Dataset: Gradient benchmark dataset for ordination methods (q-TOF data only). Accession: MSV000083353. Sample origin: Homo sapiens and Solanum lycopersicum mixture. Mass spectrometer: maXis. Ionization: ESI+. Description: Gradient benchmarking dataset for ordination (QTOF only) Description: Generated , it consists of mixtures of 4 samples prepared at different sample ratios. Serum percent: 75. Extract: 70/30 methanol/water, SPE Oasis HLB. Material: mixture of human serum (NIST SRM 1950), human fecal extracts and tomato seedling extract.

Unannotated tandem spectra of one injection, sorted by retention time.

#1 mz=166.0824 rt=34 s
103.053 100
120.079 63
91.054 17
104.055 12
119.074 6
105.043 5
93.067 4
91.039 3
102.975 3
135.031 3

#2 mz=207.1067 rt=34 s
118.063 100
146.059 65
143.071 61
144.079 38
142.064 29
132.079 26
115.052 26
130.062 24
117.059 22
119.067 16
170.059 13
159.090 8
145.084 7
91.054 7

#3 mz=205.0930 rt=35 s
118.064 100
143.071 88
146.059 73
115.052 41
142.063 37
132.080 32
144.077 32
130.064 31
117.058 24
170.058 20
91.053 17
147.063 14
159.091 10
160.082 9

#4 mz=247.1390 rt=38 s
146.058 100
118.064 62
144.080 37
188.070 30
143.072 18
170.060 13
147.062 12
142.063 11
115.053 9
119.068 6
117.067 6
91.053 4
189.072 3
160.074 3

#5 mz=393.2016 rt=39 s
393.204 100
149.018 7
309.153 7
307.130 7
327.160 7
128.964 6
107.087 6
333.153 5
255.173 5
353.970 5
110.070 5
89.938 5
215.037 5
255.084 5

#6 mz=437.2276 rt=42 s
229.016 100
339.217 91
137.061 81
195.093 78
241.042 77
337.207 77
209.075 75

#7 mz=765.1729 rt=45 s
463.140 100
721.944 18
677.975 17
464.146 14
331.107 14
695.966 13
678.963 12
463.091 11
695.999 11
215.057 11
622.024 11
602.017 10
598.011 9
325.034 8

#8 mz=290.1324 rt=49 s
168.102 100
105.033 30
150.091 14
169.104 13
122.092 8
272.126 7
140.073 6
120.053 4
124.110 4
140.107 3
82.067 3
106.034 3
135.066 3
273.133 3

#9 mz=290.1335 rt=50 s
168.101 100
105.032 35
150.090 15
290.138 14
169.104 9
122.094 7
119.047 6
272.127 5
106.035 5
124.112 4
91.054 4
135.066 3
82.063 3
168.067 2

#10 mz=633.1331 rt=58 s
633.140 100
331.100 82
622.034 22
377.015 14
303.053 14
324.024 11
325.026 10
201.007 9
419.024 9
332.100 7
487.081 7
395.022 7
177.006 6
305.059 6

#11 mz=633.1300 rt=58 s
331.100 100
303.053 48
325.034 30
622.028 29
377.018 27
395.029 19
324.023 19
487.086 12
304.046 12
631.100 11
219.016 11
332.107 11
185.007 10
503.055 9

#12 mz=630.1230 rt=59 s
303.049 100
331.099 76
377.019 20
219.019 19
419.027 16
325.040 14
487.077 14
324.025 10
201.007 7
401.011 7
395.022 7
503.053 7
334.062 7
359.008 6

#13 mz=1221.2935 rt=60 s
303.050 100
304.053 19
465.106 10
303.013 8
466.113 3
611.167 2

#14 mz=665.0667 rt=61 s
622.031 100
623.035 21
392.990 15
519.024 13
391.983 8
234.991 6
540.000 6
415.982 5
621.922 5
321.222 5
558.020 5
416.998 5
461.007 5

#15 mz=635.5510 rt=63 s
633.142 100
331.098 65
622.032 56
303.053 37
325.025 20
324.018 19
377.019 16
395.024 13
173.016 9
623.033 9
332.106 8
129.055 8
503.052 7
200.998 6

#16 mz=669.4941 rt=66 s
622.030 100
602.018 24
540.002 24
623.036 22
339.219 8
415.973 6
558.012 6
247.106 6
109.098 5
425.951 5
204.975 5

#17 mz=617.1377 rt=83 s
540.009 100
331.103 47
477.993 46
455.988 41
393.963 36
415.975 28
558.014 27
335.169 24
336.171 23
308.031 20
475.994 19
247.930 18
373.974 16
285.946 15

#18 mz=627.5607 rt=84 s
624.045 100
625.039 49
622.029 36
361.022 18
542.008 14
541.011 11
560.033 11
379.036 10
287.051 9
543.015 9
626.035 7
457.988 7
477.998 7
623.040 7

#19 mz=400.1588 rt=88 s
221.107 100
115.959 50
133.969 48
113.961 16
222.108 13
247.123 12
117.961 12
373.962 11
397.959 11
247.931 10
352.207 10
393.966 10
287.948 9
311.947 8

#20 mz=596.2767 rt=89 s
287.055 100
110.071 18
288.062 14
155.076 9
289.055 8
576.383 7
263.139 7
310.139 7
209.104 6
213.086 6
367.175 5
319.207 4
84.067 4
143.114 4

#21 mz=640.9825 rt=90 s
602.022 100
582.016 16
518.001 14
538.010 13
637.968 13
601.966 12
603.027 11
617.971 9
562.015 8
455.984 8
599.960 7
207.950 6
583.024 6
270.981 6

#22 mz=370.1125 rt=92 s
221.108 100
247.931 23
222.112 16
355.950 15
269.933 11
247.127 11
322.162 9
229.911 8
339.225 7
269.077 6
270.970 6
309.962 6
313.948 6
271.944 6

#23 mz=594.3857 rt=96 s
576.388 100
577.389 34
574.372 23
112.075 11
254.197 8
578.398 8
575.380 7
253.194 7
157.099 6
251.179 5
287.057 4
113.080 4
161.127 4
435.281 3

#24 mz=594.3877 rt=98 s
576.388 100
577.391 40
112.075 17
574.375 8
578.392 6
255.211 6
253.193 4
575.367 3

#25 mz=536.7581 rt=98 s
527.766 100
528.265 64
414.332 49
112.074 37
528.766 33
161.134 14
145.047 11
149.094 9
415.335 8
97.027 8
526.754 8
127.036 7
255.211 7
85.029 7

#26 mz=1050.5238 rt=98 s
1032.538 100
1033.534 50
1034.552 21
1030.513 9
253.188 6
1031.532 5
622.034 4
1048.519 4
145.047 4
1035.528 4
1032.413 4
1050.525 4
430.326 3
412.313 3

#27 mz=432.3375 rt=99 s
414.337 100
112.073 27
415.336 23
161.130 10
273.219 9
255.215 6
339.217 5
253.191 4
415.296 4
162.135 4
124.116 4
416.342 3
113.072 3
95.048 3

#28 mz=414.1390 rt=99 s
221.107 100
222.111 22
247.122 15
366.183 12
172.093 9
269.075 6
112.074 5
295.100 3
221.072 3
321.217 3

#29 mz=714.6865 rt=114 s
110.069 100
263.139 66
186.124 19
225.096 17
187.108 13
310.138 13
333.162 12
464.215 11
492.216 11
169.097 10
352.164 10
185.093 9
264.143 9
280.140 8

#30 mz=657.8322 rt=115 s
263.137 100
155.083 44
110.070 41
213.086 36
310.140 22
157.098 20
264.137 18
129.103 18
492.213 17
464.215 17
127.085 15
600.342 15
270.186 15
350.144 13

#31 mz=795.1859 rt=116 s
263.138 100
110.070 42
310.137 21
729.934 16
155.080 16
311.133 14
273.135 12
705.327 9
792.347 9
350.145 9
464.218 8
527.750 8
264.143 7
283.137 7

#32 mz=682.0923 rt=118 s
263.139 100
155.080 88
110.069 64
254.151 48
310.139 42
492.212 24
213.087 23
264.146 22
464.223 20
127.088 19
655.285 18
226.155 16
185.089 16
409.205 15

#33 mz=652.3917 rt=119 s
592.383 100
255.210 53
593.391 28
545.349 21
574.376 20
435.273 17
256.214 12
546.350 10
634.388 10
575.372 10
273.215 9
161.128 8
161.095 8
635.397 8

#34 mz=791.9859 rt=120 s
263.139 100
110.070 55
310.139 25
527.743 19
264.141 18
311.138 17
464.213 13
577.274 12
213.086 12
528.244 11
655.288 10
492.221 10
443.204 9
382.181 9

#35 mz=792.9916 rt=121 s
263.139 100
110.070 51
264.142 19
527.743 16
577.276 15
310.140 15
311.139 13
464.214 11
443.207 9
655.285 9
372.168 8
577.777 8
213.088 8
492.222 8

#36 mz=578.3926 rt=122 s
255.210 100
560.394 37
161.133 36
256.216 19
435.271 19
114.091 14
561.400 11
576.381 11
147.116 9
145.101 6
162.135 6
126.123 6
273.216 5
436.282 5

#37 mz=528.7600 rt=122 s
416.351 100
255.209 76
161.132 72
479.127 37
145.048 35
121.098 31
127.038 25
297.219 21
417.356 20
520.277 20
273.218 19
147.114 16
330.083 15
201.164 14

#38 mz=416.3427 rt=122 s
273.223 100
398.343 68
255.209 62
161.132 48
274.227 25
159.115 25
399.334 19
414.345 16
172.948 15
163.111 13
145.103 11
222.088 11
337.210 11
173.129 10

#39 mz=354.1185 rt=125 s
210.036 100
253.078 88
221.107 33
279.093 20
211.038 17
254.082 11
247.122 9
222.113 8
212.032 7
280.096 5
209.025 5
227.063 3
183.029 3
253.034 2

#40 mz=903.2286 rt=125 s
287.055 100
177.051 37
901.492 21
900.499 17
291.090 15
178.060 12
167.028 11
288.060 10
157.064 7
292.089 7
622.040 7
289.059 6
145.028 6
246.082 6

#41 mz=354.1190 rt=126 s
210.036 100
253.079 68
221.107 42
279.093 19
211.038 15
254.082 13
247.122 10
222.108 7
209.029 5
212.033 4
248.123 3
280.102 3
255.079 3

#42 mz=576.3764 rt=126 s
255.211 100
161.131 39
435.277 22
256.211 22
147.115 21
396.329 16
273.221 14
414.337 14
415.345 13
173.131 13
573.349 13
436.269 12
145.102 12
142.119 11

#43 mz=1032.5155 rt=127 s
255.211 100
414.334 80
145.047 65
273.221 52
1030.517 38
396.330 37
1029.521 31
159.105 30
142.123 28
415.339 27
115.039 26
205.080 26
187.140 26

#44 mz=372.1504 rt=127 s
176.081 100
148.049 46
372.155 15
148.085 14
177.083 9
247.932 5
133.073 3
149.051 2
209.079 2
270.972 2

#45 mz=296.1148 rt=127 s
210.037 100
253.081 21
221.106 16
211.040 12
209.028 10
279.091 8
227.063 6
254.079 6
247.123 5
222.110 5
212.036 3
107.081 2
255.074 2

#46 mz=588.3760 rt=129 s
570.382 100
558.018 58
571.384 47
255.209 46
136.110 37
134.094 31
570.299 24
256.218 23
572.376 20
253.196 20
393.972 18
435.270 18
161.132 16
127.039 14

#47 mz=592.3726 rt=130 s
255.213 100
140.108 58
435.275 28
574.373 27
256.213 22
161.131 18
592.378 14
575.377 14
576.389 9
97.028 8
273.224 8
572.375 8
253.193 7
436.265 7

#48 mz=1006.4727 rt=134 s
263.137 100
367.234 46
110.071 40
395.228 34
264.140 28
464.220 27
563.286 24
155.083 19
842.396 17
809.367 16
792.340 16
549.304 15
310.136 13
400.194 13

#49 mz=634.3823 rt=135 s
574.372 100
253.195 45
575.376 44
433.260 18
545.347 18
271.205 17
149.095 11
254.198 10
576.382 8
556.366 8
616.382 7
272.209 7
546.348 7
157.100 6

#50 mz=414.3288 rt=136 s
253.197 100
396.326 66
271.202 46
273.217 22
124.108 22
147.116 21
159.117 21
121.095 18
211.154 16
157.101 14
110.103 14
145.101 14
225.173 13
213.164 13

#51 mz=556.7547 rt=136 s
526.753 100
527.257 55
253.194 47
456.198 35
149.095 34
456.703 23
412.321 21
131.085 20
163.112 20
157.098 18
527.756 15
159.117 13
472.339 13
479.138 12

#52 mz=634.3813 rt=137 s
574.374 100
253.195 61
575.376 37
271.206 20
149.095 19
545.349 16
254.198 12
433.257 11
556.366 11
616.386 9
576.384 9
157.100 9
546.351 8
163.111 8

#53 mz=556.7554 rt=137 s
526.757 100
414.339 98
253.196 68
527.253 47
237.028 43
157.100 43
149.095 41
456.195 36
363.058 30
201.006 29
527.761 29
325.683 28
381.071 26
147.117 24

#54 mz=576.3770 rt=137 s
253.195 100
558.378 88
559.381 33
157.100 29
271.205 24
254.198 19
147.115 14
114.090 11
159.116 11
126.126 10
133.100 7
560.384 7
433.257 7
171.116 7

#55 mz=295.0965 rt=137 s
97.028 100
85.027 55
115.038 40
109.029 24
127.038 18
193.048 9
87.045 7
145.050 7
98.032 6
229.072 5
116.039 5
169.044 5
221.100 5
199.069 5

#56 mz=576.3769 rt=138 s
253.194 100
558.378 91
559.381 31
157.100 29
271.205 20
254.197 20
147.115 14
114.090 12
159.116 11
126.126 10
433.258 8
133.099 7
560.384 7
109.099 7

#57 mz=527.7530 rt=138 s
518.758 100
414.336 65
519.258 64
456.198 61
253.194 50
157.099 33
519.758 25
461.742 24
456.699 23
415.340 23
479.138 20
145.049 18
127.038 16
126.126 15

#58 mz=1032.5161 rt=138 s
414.336 100
396.325 58
576.390 38
253.194 24
415.339 24
145.048 21
163.060 17
397.328 16
577.391 14
271.207 13
295.102 9
900.502 8
115.038 8
1014.530 7

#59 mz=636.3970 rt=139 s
576.389 100
577.392 38
255.210 36
435.273 28
547.363 19
618.401 9
149.095 9
436.277 7
256.214 7
578.397 7
548.366 6
273.221 6
161.132 6
558.379 5

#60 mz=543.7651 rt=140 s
414.335 100
474.355 55
255.210 52
145.048 36
161.132 32
416.352 30
273.221 29
435.271 22
415.338 20
127.038 16
385.310 16
149.095 14
256.213 13
475.362 12

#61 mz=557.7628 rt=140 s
527.763 100
457.206 57
528.265 55
457.707 27
528.766 21
519.254 12
149.095 11
161.131 10
518.758 10
458.209 10
255.210 8
414.336 6
163.111 6
548.768 5

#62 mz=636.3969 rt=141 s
576.388 100
255.210 49
577.392 36
435.274 31
547.362 19
149.095 12
618.400 10
256.214 10
436.277 9
161.131 9
273.221 8
558.379 8
578.395 7
163.110 7

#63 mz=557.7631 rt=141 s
527.764 100
457.206 69
528.265 60
457.707 36
528.767 24
161.132 23
149.095 21
255.210 13
518.760 13
519.256 12
458.209 12
163.111 12
131.084 10
414.335 9

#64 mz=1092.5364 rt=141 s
1032.539 100
1033.542 53
1034.545 16
273.221 11
255.210 10
145.049 10
163.059 9
149.095 8
1074.550 4
414.337 4
295.101 4
325.115 4
1035.551 4
1075.552 4

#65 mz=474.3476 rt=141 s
273.221 100
414.336 85
161.132 34
415.339 29
255.211 28
149.094 27
385.309 25
274.224 24
396.327 15
163.112 13
456.348 12
147.116 9
162.133 7
386.317 6

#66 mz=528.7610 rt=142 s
519.766 100
457.206 97
520.265 68
416.351 68
457.707 43
161.131 42
255.210 32
520.767 27
417.355 22
145.049 18
462.751 18
479.136 14
458.209 13
358.170 12

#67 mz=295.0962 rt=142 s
97.026 100
115.037 63
85.026 54
127.037 21
145.047 18
133.050 12
109.028 8
98.031 8
193.049 5
205.047 4
87.043 4
116.039 3
99.045 3
210.038 3

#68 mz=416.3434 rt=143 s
161.131 100
273.221 83
398.341 79
255.210 68
399.343 23
274.224 17
147.115 16
162.135 14
256.213 12
159.115 12
126.126 9
114.089 8
173.132 7
145.100 7

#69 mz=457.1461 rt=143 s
145.048 100
127.037 76
115.037 71
97.027 55
85.027 33
163.058 17
109.028 16
133.048 15
241.069 14
259.080 10
146.052 8
99.044 8
193.049 7
295.102 7

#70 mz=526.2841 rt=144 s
519.765 100
416.351 97
457.207 89
520.265 59
161.131 44
255.210 38
457.707 37
417.355 26
145.048 22
462.749 20
479.137 15
115.037 15
520.765 13
127.037 12

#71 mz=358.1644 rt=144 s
237.026 100
161.131 87
219.017 82
201.006 71
158.996 41
255.209 40
177.006 39
98.976 37
279.039 36
147.115 35
261.028 35
189.006 29
97.027 24
105.070 24

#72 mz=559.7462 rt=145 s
527.761 100
457.206 100
416.354 88
528.265 86
161.132 66
363.059 55
237.026 55
149.093 53
528.766 52
163.111 48
389.706 47
345.051 40
536.752 38
529.277 35

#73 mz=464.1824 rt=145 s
203.071 100
288.157 62
137.058 13
289.163 10
204.074 9
416.356 6
84.081 5
202.114 5
145.062 4
112.076 4
289.134 4
414.332 3
102.094 3
273.223 3

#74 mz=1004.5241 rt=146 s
416.353 100
1002.534 44
398.342 44
295.099 41
255.207 40
273.222 40
259.082 37
578.407 31
417.356 30
115.037 27
223.065 25
193.048 22
256.222 21
211.060 21

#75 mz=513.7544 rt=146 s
416.354 100
255.212 70
161.132 37
442.207 24
126.127 23
449.125 22
115.038 21
124.112 21
504.758 19
505.264 19
107.084 18
442.703 18
223.060 18
145.098 16

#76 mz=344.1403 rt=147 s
145.027 100
177.055 87
178.058 22
151.075 11
117.029 11
149.058 9
105.031 9
146.029 6
157.011 5
89.039 4
286.958 4
91.051 4

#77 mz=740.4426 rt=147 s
255.210 100
722.448 41
723.447 25
273.218 20
256.212 18
114.090 12
145.047 12
161.130 11
97.027 11
597.319 10
147.116 9
163.058 9
127.038 8
398.337 8

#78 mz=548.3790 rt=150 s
255.206 100
256.210 45
530.380 39
531.388 32
405.264 30
161.131 28
147.117 24
494.003 22
417.349 21
416.346 18
197.093 18
273.218 17
293.186 15
91.054 15

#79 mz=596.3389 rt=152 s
470.266 100
345.180 77
471.266 29
344.171 21
346.185 14
343.164 13
472.275 6
166.087 5
469.257 4
180.103 3
345.129 3
594.401 3
347.183 3
327.170 3

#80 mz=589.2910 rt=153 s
343.165 100
344.167 15
574.407 12
255.213 10
467.236 6
466.236 5
558.023 5
464.216 5
345.177 4
589.287 2
147.114 2
140.146 2
121.097 2

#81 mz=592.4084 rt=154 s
343.164 100
574.407 60
344.170 56
470.259 33
255.212 27
345.176 25
575.416 24
140.144 14
138.131 10
135.113 9
161.130 9
435.274 8
466.232 7
175.146 5

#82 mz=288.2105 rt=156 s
85.026 100
144.101 24
229.142 17
288.214 14
129.077 9
127.117 9
145.123 7
86.034 6
145.103 5

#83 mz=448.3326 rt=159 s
448.339 100
430.329 33
287.200 24
173.134 20
305.211 13
187.148 12
193.118 11
147.118 10
227.177 10
159.120 8
431.327 8
269.189 7
251.181 7
145.102 6

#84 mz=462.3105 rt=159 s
273.185 100
301.177 91
126.126 55
444.319 37
237.154 34
337.202 31
319.191 29
95.085 28
255.182 26
283.167 24
133.965 21
340.226 20
446.305 20
299.066 19

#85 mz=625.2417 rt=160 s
622.029 100
623.032 34
540.006 16
477.989 7
558.017 6
393.969 5
475.994 5
541.010 4
455.986 4
413.977 3
331.954 3
415.972 3
289.944 2

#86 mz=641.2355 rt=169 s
325.106 100
351.086 63
307.096 40
326.109 23
293.079 20
602.024 19
265.085 13
462.190 12
352.093 11
201.053 9
294.084 9
297.116 9
308.100 9
323.094 8

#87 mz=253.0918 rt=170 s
182.096 100
104.048 33
183.097 14
182.064 6
119.037 5
123.081 4

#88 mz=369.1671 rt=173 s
213.163 100
197.132 97
253.194 77
171.116 27
185.129 27
159.114 25
145.101 25
133.099 25
183.114 24
182.107 22
198.135 22
157.100 22
254.197 19
143.083 16

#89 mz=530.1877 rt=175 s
443.141 100
190.955 36
425.132 29
213.968 23
444.149 21
407.118 19
363.181 17
154.927 14
345.174 14
172.940 14
445.139 13
364.194 10
136.916 10
177.949 10

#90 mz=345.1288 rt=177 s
201.046 100
166.077 52
203.044 22
165.068 17
202.049 13
167.080 5
193.073 4
204.043 2

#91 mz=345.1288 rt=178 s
201.046 100
166.077 71
165.069 28
203.043 26
202.049 16
193.075 7
167.081 6
